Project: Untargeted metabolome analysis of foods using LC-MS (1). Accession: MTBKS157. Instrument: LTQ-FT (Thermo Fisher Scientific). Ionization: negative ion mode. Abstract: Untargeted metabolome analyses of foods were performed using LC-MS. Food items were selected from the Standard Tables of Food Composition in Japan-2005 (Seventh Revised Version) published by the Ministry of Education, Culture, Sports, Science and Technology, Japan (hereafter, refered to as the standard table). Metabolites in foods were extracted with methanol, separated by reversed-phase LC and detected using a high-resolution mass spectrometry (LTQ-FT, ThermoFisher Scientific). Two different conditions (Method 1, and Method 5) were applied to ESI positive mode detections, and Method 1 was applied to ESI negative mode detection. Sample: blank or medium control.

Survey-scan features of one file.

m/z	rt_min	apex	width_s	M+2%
520.467	12.57	6.3e2	426	-
613.786	12.65	1.6e3	30	-
394.577	12.69	7.0e2	35	-
690.491	12.74	1.5e3	28	-
613.773	12.74	1.4e3	15	-
552.397	12.74	1.0e3	18	-
789.151	12.78	1.2e3	26	-
552.407	12.78	8.4e2	22	-
1380.961	12.82	7.1e2	13	-
394.572	12.86	7.5e2	33	-
690.515	12.91	1.5e3	16	-
552.418	12.91	1.0e3	18	-
394.584	12.91	8.1e2	75	-
424.937	12.91	7.8e2	25	-
460.346	12.91	5.7e2	80	-
613.797	13.00	1.4e3	13	-
789.166	13.00	1.1e3	13	-
394.593	13.00	6.2e2	8	-
690.501	13.12	1.4e3	15	-
552.405	13.12	8.2e2	20	-
502.187	13.16	5.2e2	54	-
789.185	13.21	1.1e3	25	-
690.519	13.24	1.5e3	10	-
613.809	13.28	1.4e3	32	-
613.803	13.33	1.4e3	13	-
690.533	13.33	1.4e3	29	-
552.427	13.33	8.9e2	54	-
920.703	13.33	6.2e2	13	-
613.787	13.42	1.3e3	24	-
307.856	13.57	1.2e3	27	-
352.854	13.57	1.1e3	19	-
1104.807	13.57	5.9e2	35	-
690.513	13.63	1.4e3	32	-
789.151	13.63	1.0e3	32	-
552.417	13.63	9.4e2	37	-
394.590	13.69	7.0e2	18	-
424.943	13.69	6.8e2	12	-
613.800	13.73	1.3e3	15	-
690.502	13.78	1.1e3	18	-
1348.940	13.78	6.2e2	34	-
920.698	13.82	5.3e2	15	-
613.817	13.94	1.5e3	23	-
424.953	13.99	7.8e2	20	-
1381.047	13.99	7.6e2	12	-
394.599	13.99	7.3e2	28	-
920.717	13.99	5.2e2	15	-
502.212	14.03	5.5e2	15	-
460.362	14.03	5.3e2	25	-
690.540	14.07	1.5e3	23	-
789.188	14.07	9.6e2	31	-
394.603	14.11	6.4e2	31	-
690.524	14.20	1.0e3	11	-
613.801	14.20	1.0e3	13	-
613.836	14.28	1.3e3	18	-
789.205	14.28	9.7e2	15	-
552.447	14.28	9.0e2	13	-
424.963	14.28	7.4e2	13	-
394.611	14.28	7.1e2	18	-
690.549	14.33	1.4e3	33	-
613.824	14.33	1.3e3	20	-
424.957	14.33	6.9e2	26	-
1104.856	14.33	5.9e2	33	-
424.942	14.41	6.4e2	35	-
479.853	14.41	5.6e2	257	-
613.785	14.49	9.5e2	19	-
789.163	14.53	1.0e3	14	-
690.515	14.57	1.5e3	12	-
552.412	14.57	9.7e2	26	-
460.346	14.57	5.2e2	29	-
394.596	14.61	7.4e2	49	-
502.211	14.61	5.9e2	41	-
552.421	14.65	1.0e3	76	-
394.590	14.65	7.1e2	39	-
424.945	14.70	7.0e2	39	-
613.819	14.73	9.4e2	34	-
552.441	14.73	5.4e2	30	-
424.950	14.78	7.7e2	32	-
613.786	14.83	1.3e3	11	-
690.508	14.83	1.2e3	11	-
518.466	14.88	7.7e2	1298	-
394.583	15.06	6.8e2	28	-
920.673	15.06	6.7e2	51	-
460.347	15.06	5.2e2	18	-
690.519	15.10	1.5e3	15	-
613.802	15.14	1.4e3	54	-
424.937	15.14	6.9e2	52	-
394.579	15.22	7.2e2	13	-
690.508	15.27	1.5e3	20	-
789.153	15.27	1.0e3	52	-
552.410	15.27	9.9e2	23	-
1380.979	15.27	7.8e2	20	-
424.932	15.27	7.2e2	28	-
502.192	15.27	5.3e2	79	-
690.489	15.39	7.9e2	35	-
424.947	15.43	8.8e2	25	-
789.179	15.55	1.0e3	20	-
613.777	15.65	1.4e3	21	-
552.400	15.65	8.9e2	18	-
502.183	15.65	5.5e2	34	-
690.500	15.73	1.4e3	21	-
789.140	15.73	1.0e3	24	-
613.792	15.78	1.1e3	16	-
690.534	15.91	1.5e3	18	-
613.810	15.91	1.5e3	18	-
613.821	15.91	6.3e2	21	-
552.429	15.96	1.0e3	13	-
394.595	15.96	7.3e2	13	-
502.207	15.96	6.2e2	44	-
1104.835	15.96	5.8e2	32	-
690.549	16.05	6.2e2	21	-
789.166	16.12	9.5e2	36	-
552.421	16.12	8.8e2	28	-
424.942	16.12	6.3e2	25	-
690.497	16.20	1.1e3	10	-
613.776	16.20	1.0e3	7	-
613.765	16.20	8.0e2	12	-
690.538	16.28	1.4e3	24	-
613.813	16.28	1.3e3	8	-
552.431	16.28	8.5e2	32	-
424.950	16.28	6.7e2	15	-
789.175	16.37	1.1e3	68	-
690.512	16.42	1.4e3	19	-
613.790	16.42	1.3e3	16	-
516.976	16.42	1.2e3	1291	-
789.152	16.42	9.4e2	19	-
424.936	16.42	7.9e2	28	-
460.347	16.42	5.6e2	31	-
424.954	16.51	6.5e2	17	-
690.551	16.56	9.8e2	22	-
1381.030	16.61	8.1e2	34	-
690.524	16.65	1.3e3	19	-
613.795	16.65	1.1e3	8	-
394.586	16.65	6.6e2	14	-
460.353	16.65	5.2e2	87	-
1104.831	16.70	5.4e2	32	-
920.706	16.73	5.3e2	21	-
613.831	16.78	1.3e3	21	-
552.437	16.82	1.0e3	16	-
552.415	16.91	8.7e2	13	-
479.853	16.91	5.6e2	213	-
920.678	16.91	5.6e2	16	-
394.585	16.95	6.4e2	13	-
1104.812	16.95	5.8e2	60	-
690.545	17.08	1.3e3	13	-
613.819	17.08	1.2e3	13	-
552.439	17.08	8.9e2	18	-
920.713	17.08	5.6e2	10	-
690.534	17.13	1.0e3	13	-
394.576	17.17	7.1e2	20	-
552.425	17.34	6.8e2	21	-
613.793	17.42	1.5e3	63	-
690.516	17.42	1.5e3	23	-
502.196	17.42	5.2e2	26	-
920.685	17.46	5.4e2	48	-
690.502	17.55	1.2e3	31	-
613.778	17.55	1.1e3	18	-
552.402	17.55	6.9e2	16	-
483.725	17.55	6.1e2	1306	-
424.925	17.55	5.4e2	11	-
690.507	17.64	1.6e3	21	-
502.192	17.64	5.7e2	42	-
460.342	17.68	5.7e2	25	-
613.786	17.77	1.5e3	24	-
394.583	17.77	8.5e2	45	-
424.933	17.77	8.3e2	24	-
789.155	17.82	1.2e3	29	-
424.939	17.82	8.5e2	34	-
394.586	17.82	8.3e2	19	-
460.348	17.82	6.9e2	42	-
502.200	17.82	5.8e2	25	-
613.800	17.87	1.2e3	17	-
552.387	17.95	1.0e3	16	-
394.565	17.95	7.6e2	11	-
460.326	17.95	5.8e2	21	-
613.800	18.12	1.5e3	15	-
789.175	18.12	1.1e3	26	-
552.421	18.12	9.6e2	13	-
502.202	18.12	5.1e2	13	-
613.810	18.21	1.5e3	23	-
424.944	18.21	8.5e2	16	-
690.505	18.34	1.6e3	25	-
613.785	18.34	1.5e3	23	-
789.151	18.34	1.1e3	17	-
394.579	18.34	8.5e2	23	-
460.342	18.34	6.4e2	20	-
552.408	18.38	9.8e2	25	-
394.572	18.46	7.1e2	36	-
920.656	18.50	5.6e2	18	-
613.765	18.59	1.4e3	20	-
552.390	18.59	9.5e2	22	-
394.567	18.59	7.6e2	15	-
424.918	18.59	7.6e2	15	-
613.770	18.67	1.3e3	12	-
552.418	18.71	9.4e2	29	-
1380.987	18.71	8.1e2	46	-
394.583	18.71	8.0e2	32	-
424.937	18.71	7.8e2	22	-
460.347	18.71	5.5e2	29	-
1104.805	18.71	5.1e2	14	-
690.511	18.77	1.4e3	22	-
552.438	18.95	8.0e2	18	-
1381.059	18.95	7.7e2	18	-
690.536	18.99	1.5e3	34	-
690.549	18.99	1.3e3	26	-
552.432	18.99	9.8e2	34	-
460.360	18.99	6.1e2	33	-
613.827	19.08	1.2e3	18	-
789.199	19.08	8.5e2	21	-
552.446	19.08	6.6e2	10	-
424.952	19.08	6.4e2	38	-
1381.027	19.21	8.2e2	39	-
460.351	19.21	5.2e2	55	-
502.208	19.25	5.6e2	20	-
613.785	19.30	1.2e3	16	-
789.146	19.30	9.3e2	10	-
424.946	19.38	8.1e2	43	-
552.426	19.42	8.1e2	18	-
424.934	19.46	6.8e2	23	-
789.156	19.50	1.0e3	18	-
552.413	19.50	9.5e2	13	-
394.582	19.50	7.1e2	23	-
920.672	19.50	6.3e2	21	-
690.524	19.55	1.6e3	46	-
613.800	19.59	1.5e3	46	-
552.421	19.59	9.5e2	28	-
424.941	19.59	8.1e2	20	-
394.590	19.59	7.1e2	33	-
460.352	19.59	5.7e2	35	-
502.200	19.59	5.3e2	73	-
424.930	19.67	5.8e2	17	-
552.404	19.67	5.5e2	35	-
690.510	19.76	1.4e3	46	-
394.579	19.76	6.6e2	20	-
690.536	19.92	1.5e3	12	-
789.184	19.92	1.0e3	40	-
552.433	19.92	9.1e2	20	-
1381.042	19.92	8.0e2	40	-
394.597	19.92	7.6e2	20	-
460.362	19.92	5.7e2	15	-
1104.845	19.92	5.5e2	25	-
502.212	19.92	5.3e2	12	-
613.814	19.97	1.4e3	27	-
424.951	19.97	5.9e2	20	-
613.824	20.10	1.3e3	20	-
789.201	20.10	1.0e3	20	-
552.449	20.10	7.0e2	15	-
479.853	20.10	5.5e2	167	-
613.837	20.10	5.3e2	20	-
552.441	20.13	1.0e3	38	-
394.606	20.17	7.2e2	18	-
424.943	20.31	6.8e2	15	-
690.508	20.31	5.3e2	18	-
690.539	20.35	1.3e3	27	-
690.550	20.43	1.4e3	14	-
613.822	20.43	1.2e3	17	-
789.198	20.43	1.0e3	14	-
424.958	20.43	6.5e2	25	-
394.605	20.47	7.1e2	14	-
613.798	20.64	1.3e3	21	-
552.418	20.64	9.0e2	38	-
613.789	20.68	1.5e3	28	-
690.508	20.68	1.5e3	13	-
789.151	20.68	1.0e3	13	-
502.189	20.68	5.5e2	15	-
920.677	20.68	5.5e2	15	-
394.587	20.73	5.8e2	28	-
690.529	20.81	1.5e3	23	-
613.807	20.81	1.4e3	15	-
789.174	20.81	1.1e3	21	-
1381.020	20.81	8.8e2	44	-
920.698	20.81	6.1e2	41	-
1366.980	20.81	5.4e2	137	-
424.946	20.86	7.8e2	29	-
460.359	20.86	5.8e2	23	-
1104.827	20.86	5.8e2	36	-
502.197	20.94	6.4e2	16	-
460.348	20.94	6.0e2	59	-
1348.942	21.02	6.0e2	13	-
690.549	21.07	1.2e3	28	-
613.824	21.07	1.1e3	23	-
552.441	21.07	6.9e2	18	-
920.723	21.07	5.4e2	19	-
613.833	21.16	1.3e3	16	-
552.449	21.16	9.1e2	19	-
789.200	21.16	8.8e2	28	-
394.604	21.16	5.2e2	25	-
424.939	21.20	8.8e2	58	-
394.584	21.20	8.1e2	26	-
460.350	21.20	5.9e2	35	-
690.502	21.33	1.1e3	20	-
424.925	21.33	6.6e2	12	-
394.575	21.33	6.3e2	20	-
424.934	21.37	6.1e2	7	-
394.594	21.44	6.1e2	22	-
613.798	21.53	1.5e3	72	-
690.523	21.53	1.5e3	77	-
552.421	21.53	9.0e2	39	-
394.589	21.53	7.7e2	37	-
690.536	21.61	1.4e3	32	-
552.432	21.61	8.9e2	34	-
690.513	21.70	1.4e3	10	-
613.792	21.70	1.4e3	10	-
394.584	21.70	7.4e2	27	-
613.780	21.70	5.8e2	15	-
460.345	21.70	5.7e2	13	-
502.195	21.70	5.5e2	13	-
424.940	21.78	7.1e2	17	-
424.949	21.82	7.5e2	25	-
394.596	21.82	7.0e2	37	-
502.211	21.82	5.2e2	39	-
789.166	21.86	1.0e3	17	-
920.690	21.86	5.8e2	57	-
1104.816	21.90	6.1e2	35	-
613.827	21.94	9.5e2	17	-
424.953	21.98	6.6e2	22	-
502.199	22.02	5.7e2	48	-
613.774	22.10	1.1e3	10	-
502.180	22.10	5.6e2	28	-
394.589	22.15	6.6e2	41	-
460.353	22.15	5.6e2	36	-
1365.978	22.19	1.5e3	1085	-
690.490	22.19	1.3e3	15	-
789.135	22.19	8.9e2	31	-
424.925	22.19	6.1e2	20	-
394.570	22.19	5.9e2	18	-
460.335	22.19	5.2e2	15	-
613.785	22.27	9.5e2	25	-
789.152	22.27	8.4e2	12	-
479.853	22.27	5.9e2	607	-
690.512	22.32	1.4e3	33	-
690.498	22.32	1.3e3	28	-
552.408	22.32	5.7e2	28	-
424.930	22.32	5.7e2	23	-
394.580	22.36	5.2e2	20	-
424.941	22.40	7.3e2	30	-
789.189	22.48	1.1e3	20	-
552.435	22.48	1.0e3	15	-
690.536	22.53	1.5e3	16	-
613.812	22.53	1.4e3	18	-
920.706	22.53	5.6e2	20	-
424.952	22.57	7.4e2	18	-
552.440	22.61	7.9e2	33	-
690.558	22.66	1.5e3	14	-
613.831	22.66	1.4e3	14	-
424.962	22.66	7.0e2	22	-
789.208	22.69	9.7e2	17	-
613.821	22.77	1.3e3	36	-
394.602	22.77	6.8e2	30	-
424.958	22.77	6.3e2	12	-
690.546	22.85	1.3e3	22	-
613.777	22.89	8.0e2	18	-
480.494	22.98	5.3e2	148	-
394.587	23.03	5.5e2	41	-
613.811	23.07	1.4e3	33	-
552.431	23.07	1.0e3	18	-
502.210	23.07	6.1e2	53	-
394.596	23.11	8.6e2	41	-
460.359	23.11	6.2e2	66	-
690.515	23.16	1.4e3	15	-
613.793	23.20	1.3e3	15	-
613.806	23.28	1.5e3	23	-
690.527	23.28	1.5e3	12	-
552.425	23.28	9.3e2	10	-
690.533	23.36	1.6e3	33	-
424.947	23.45	8.2e2	23	-
552.414	23.53	5.9e2	10	-
613.839	23.53	5.2e2	17	-
613.819	23.58	1.3e3	10	-
552.437	23.58	8.3e2	25	-
920.714	23.58	5.6e2	20	-
789.176	23.74	1.1e3	63	-
552.417	23.74	1.0e3	18	-
394.590	23.74	8.5e2	56	-
424.937	23.83	8.4e2	41	-
690.500	23.92	1.4e3	8	-
613.781	23.92	1.4e3	18	-
789.142	23.92	9.9e2	16	-
552.404	23.92	9.2e2	13	-
394.577	23.92	7.2e2	26	-
502.187	23.92	5.2e2	13	-
460.349	24.00	6.1e2	41	-
613.792	24.04	1.5e3	10	-
690.514	24.04	1.5e3	30	-
789.161	24.04	1.1e3	21	-
1381.001	24.04	7.8e2	18	-
1104.808	24.04	6.5e2	18	-
502.198	24.04	6.0e2	41	-
920.683	24.04	5.7e2	18	-
552.422	24.08	9.5e2	36	-
424.943	24.08	8.0e2	21	-
1348.940	24.08	5.2e2	147	-
613.810	24.17	1.5e3	11	-
424.949	24.22	6.8e2	16	-
613.833	24.26	1.2e3	17	-
789.198	24.34	5.4e2	17	-
552.405	24.46	7.5e2	20	-
690.523	24.51	1.2e3	13	-
424.935	24.51	5.6e2	15	-
613.820	24.59	9.2e2	31	-
690.517	24.68	1.5e3	13	-
